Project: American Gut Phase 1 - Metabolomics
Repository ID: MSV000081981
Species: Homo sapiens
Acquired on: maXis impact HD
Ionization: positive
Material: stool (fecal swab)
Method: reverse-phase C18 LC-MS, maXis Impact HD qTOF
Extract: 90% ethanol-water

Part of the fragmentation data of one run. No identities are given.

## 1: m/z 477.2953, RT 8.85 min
{"mz": [98.9840, 267.1721, 435.3630, 436.3612], "RelativeIntensity": [999, 139, 148, 44]}

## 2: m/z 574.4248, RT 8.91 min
{"mz": [87.0442, 99.0780, 101.0612, 101.0955, 108.0835, 115.0742, 117.0894, 135.1078, 165.0925, 166.1370, 175.1332, 186.1243, 215.0766, 215.1478, 233.1739, 234.1795, 235.1842, 240.8430, 243.0887, 244.1719, 291.2142, 313.2011, 349.2508, 396.3078, 464.2815, 487.3283, 514.8663, 529.0734], "RelativeIntensity": [176, 138, 98, 93, 130, 133, 999, 105, 98, 105, 351, 306, 108, 251, 537, 123, 95, 193, 90, 161, 226, 113, 98, 95, 93, 141, 105, 95]}

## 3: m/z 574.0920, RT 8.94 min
{"mz": [81.0314, 101.0970, 117.0911, 135.1066, 157.1171, 175.1330, 186.1238, 195.1390, 204.0557, 204.1507, 215.1465, 233.1735, 234.1763, 241.1766, 244.1642, 255.1603, 291.2135, 303.2171, 313.1990, 331.2328, 389.2594, 426.3001, 429.2802, 466.3380, 477.4372, 485.2972, 487.3239, 571.4662], "RelativeIntensity": [131, 68, 999, 65, 88, 545, 396, 57, 70, 172, 266, 352, 65, 77, 89, 115, 227, 57, 97, 86, 76, 59, 68, 60, 59, 63, 101, 68]}

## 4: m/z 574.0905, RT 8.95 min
{"mz": [81.0314, 99.0793, 101.0958, 115.0753, 117.0907, 118.0945, 137.1047, 146.1134, 159.1398, 175.1326, 176.1352, 186.1243, 215.1446, 233.1722, 234.1747, 244.1654, 255.1578, 285.2936, 291.2180, 302.2047, 313.2000, 389.2487, 407.2999, 487.3290, 560.8374, 571.4310, 572.0298, 572.4266], "RelativeIntensity": [344, 153, 68, 118, 999, 103, 77, 100, 71, 612, 71, 456, 227, 304, 145, 89, 136, 83, 71, 65, 121, 126, 64, 80, 64, 141, 68, 83]}

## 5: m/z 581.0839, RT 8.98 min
{"mz": [81.0309, 99.0788, 103.0529, 117.0901, 157.0847, 175.1346, 186.1222, 215.1483, 223.0598, 233.1757, 244.1604, 247.8304, 248.1655, 253.0555, 267.1842, 267.9118, 273.1814, 280.2647, 282.1960, 308.2939, 314.2045, 342.9080, 535.2786, 535.5429, 550.3962, 564.5489, 579.2489, 579.3517], "RelativeIntensity": [195, 172, 175, 876, 120, 999, 331, 564, 120, 295, 152, 188, 227, 120, 208, 136, 140, 126, 263, 214, 130, 130, 169, 123, 130, 234, 931, 149]}

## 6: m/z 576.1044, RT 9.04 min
{"mz": [79.0625, 81.0303, 87.0417, 108.0847, 115.0747, 117.0910, 118.0938, 146.1115, 175.1321, 176.1329, 176.9679, 186.1252, 215.1470, 233.1706, 234.1839, 236.9281, 255.1605, 263.2328, 273.1841, 291.2167, 296.2574, 299.0641, 331.2018, 389.2536, 503.3126, 505.3324, 573.3571, 573.4009], "RelativeIntensity": [61, 177, 173, 99, 113, 999, 75, 107, 323, 61, 71, 296, 158, 246, 91, 80, 91, 67, 82, 78, 75, 67, 60, 165, 61, 82, 75, 64]}

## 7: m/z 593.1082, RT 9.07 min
{"mz": [81.0346, 87.0458, 115.0723, 117.0905, 158.1480, 174.9919, 175.1309, 183.0665, 186.1236, 204.1510, 233.1745, 244.1722, 252.2706, 257.2583, 281.8542, 291.2197, 302.2069, 310.3072, 313.1990, 320.2477, 331.2147, 331.3328, 340.2383, 418.3121, 575.5049, 590.4103, 590.5738, 591.3973], "RelativeIntensity": [157, 146, 119, 999, 105, 99, 770, 94, 144, 105, 141, 210, 105, 105, 141, 171, 155, 320, 94, 132, 157, 108, 94, 110, 135, 146, 127, 146]}

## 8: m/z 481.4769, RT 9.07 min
{"mz": [79.0517, 87.0447, 98.9835, 100.9830, 116.9950, 159.1194, 175.1215, 226.2164, 227.2247, 243.2437, 254.2489, 267.1742, 282.2807, 283.2802, 284.2858, 299.3110, 337.2736, 339.2839, 340.2927, 381.3378, 411.4009, 421.3494, 435.3640, 436.3466, 437.8059, 479.2856, 479.3275, 481.4711], "RelativeIntensity": [98, 122, 999, 98, 81, 95, 74, 439, 152, 84, 152, 250, 203, 84, 74, 115, 132, 280, 105, 105, 91, 101, 260, 78, 88, 182, 479, 607]}

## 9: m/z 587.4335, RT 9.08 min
{"mz": [87.0448, 97.0657, 98.9828, 99.0797, 101.0593, 101.0934, 117.0900, 118.0888, 124.0135, 146.1128, 161.0816, 166.1308, 175.1328, 176.1378, 204.1543, 205.9342, 231.1547, 233.1769, 262.1945, 291.2110, 292.1855, 349.2588, 349.2871, 407.2977, 435.3596, 453.0258, 558.0139, 585.4227], "RelativeIntensity": [171, 86, 116, 385, 78, 113, 999, 91, 81, 101, 98, 108, 906, 146, 154, 93, 103, 471, 91, 206, 78, 86, 73, 81, 108, 93, 78, 78]}

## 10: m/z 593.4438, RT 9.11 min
{"mz": [81.0308, 87.0446, 117.0909, 118.0939, 137.1097, 157.1020, 175.1329, 176.1377, 186.1225, 204.1540, 215.1447, 233.1748, 234.1771, 244.1681, 291.2221, 310.3117, 311.3156, 313.2737, 314.2711, 331.2148, 337.2822, 349.2532, 389.2486, 407.2990, 430.2941, 505.3359, 575.5103, 591.3674], "RelativeIntensity": [155, 77, 802, 115, 87, 87, 999, 88, 232, 77, 215, 318, 83, 161, 142, 186, 117, 286, 75, 72, 74, 72, 110, 75, 83, 70, 74, 75]}

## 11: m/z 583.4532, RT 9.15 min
{"mz": [99.0802, 101.0606, 108.0851, 117.0941, 118.0958, 146.1152, 175.1278, 198.9033, 199.9102, 233.1849, 243.1699, 267.1731, 282.2731, 291.2148, 313.1967, 324.2926, 325.2243, 352.2688, 352.9375, 393.9546, 406.8005, 458.7203, 521.3109, 558.0023, 580.5395, 581.4230, 581.9235, 583.4555], "RelativeIntensity": [20, 25, 18, 106, 29, 21, 85, 18, 19, 29, 31, 20, 24, 22, 16, 16, 17, 16, 15, 19, 21, 24, 17, 18, 18, 57, 44, 999]}

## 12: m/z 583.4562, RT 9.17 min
{"mz": [81.0315, 87.0393, 93.0692, 95.0870, 99.0787, 108.0864, 115.0743, 117.0902, 150.1071, 159.0765, 175.1294, 183.9852, 201.9392, 204.1541, 221.1457, 233.1847, 243.0772, 282.2811, 369.2202, 371.1614, 446.2146, 470.3672, 535.4143, 580.5969, 581.2535, 581.2876, 581.4219, 583.4537], "RelativeIntensity": [14, 24, 15, 16, 36, 30, 27, 110, 15, 24, 98, 15, 16, 42, 19, 27, 17, 22, 15, 14, 16, 15, 16, 19, 23, 42, 32, 999]}
